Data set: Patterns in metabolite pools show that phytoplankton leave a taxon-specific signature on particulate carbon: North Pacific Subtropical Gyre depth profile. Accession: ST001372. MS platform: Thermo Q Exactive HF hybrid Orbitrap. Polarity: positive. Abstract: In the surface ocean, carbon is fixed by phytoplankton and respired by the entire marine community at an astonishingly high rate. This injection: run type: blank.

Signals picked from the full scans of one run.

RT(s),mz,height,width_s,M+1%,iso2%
866,543.544,1.6e5,4,40,7
866,582.594,1.4e5,5,39,7
879,515.414,4.6e4,3,36,-
882,123.046,4.6e4,4,-,-
883,216.096,4.6e4,51,-,-
886,100.113,4.7e5,466,-,-
886,610.185,1.6e5,3,43,27
886,156.991,4.7e4,64,-,-
887,571.576,1.4e5,6,39,7
888,587.550,1.7e5,7,39,9
888,610.625,1.4e5,6,42,10
895,663.455,3.3e5,3,42,11
895,680.481,1.8e5,3,47,11
895,708.512,2.0e5,3,45,13
898,135.048,9.5e4,2,-,-
909,593.599,1.6e5,7,45,9
910,684.204,3.3e5,3,57,36
914,111.021,1.7e5,6,-,-
919,111.021,1.5e5,14,-,-
932,111.021,1.4e5,9,-,-
933,758.223,2.8e5,4,67,46
939,111.021,1.3e5,2,-,-
939,111.021,1.3e5,12,-,-
950,111.021,1.3e5,12,-,-
954,832.242,1.6e5,4,73,56
966,111.021,1.1e5,7,-,-
968,111.021,1.1e5,3,-,-
978,111.021,1.0e5,7,-,-
979,885.811,6.4e4,7,60,21
980,111.021,1.1e5,4,-,-
983,111.021,1.0e5,12,-,-
993,111.021,8.4e4,3,-,-
999,102.128,6.0e4,198,-,-
1017,435.411,5.4e4,36,26,-
1019,111.021,1.1e5,3,-,-
1022,247.167,5.8e4,227,-,-
1022,217.105,9.3e4,137,-,-
1032,123.092,6.7e4,201,-,-
1061,111.021,2.2e5,21,-,-
1061,132.035,7.0e4,33,-,-
1063,225.196,7.5e4,128,-,-
1068,118.087,8.1e4,39,-,-
1069,111.021,2.1e5,2,-,-
1069,94.066,1.9e5,421,6,-
1070,200.147,2.2e5,142,-,-
1076,104.108,7.2e4,46,-,-
1076,210.088,4.9e4,113,-,-
1076,249.111,6.6e4,94,-,-
1077,146.980,2.8e5,225,5,-
1077,162.043,2.7e5,154,-,-
1078,387.199,5.1e4,69,19,-
1078,106.053,6.7e4,2,-,-
1079,115.076,5.8e4,2,-,-
1079,205.109,4.8e4,2,-,-
1079,126.094,1.1e5,2,-,-
1079,123.067,5.4e4,2,-,-
1080,124.064,8.1e4,2,-,-
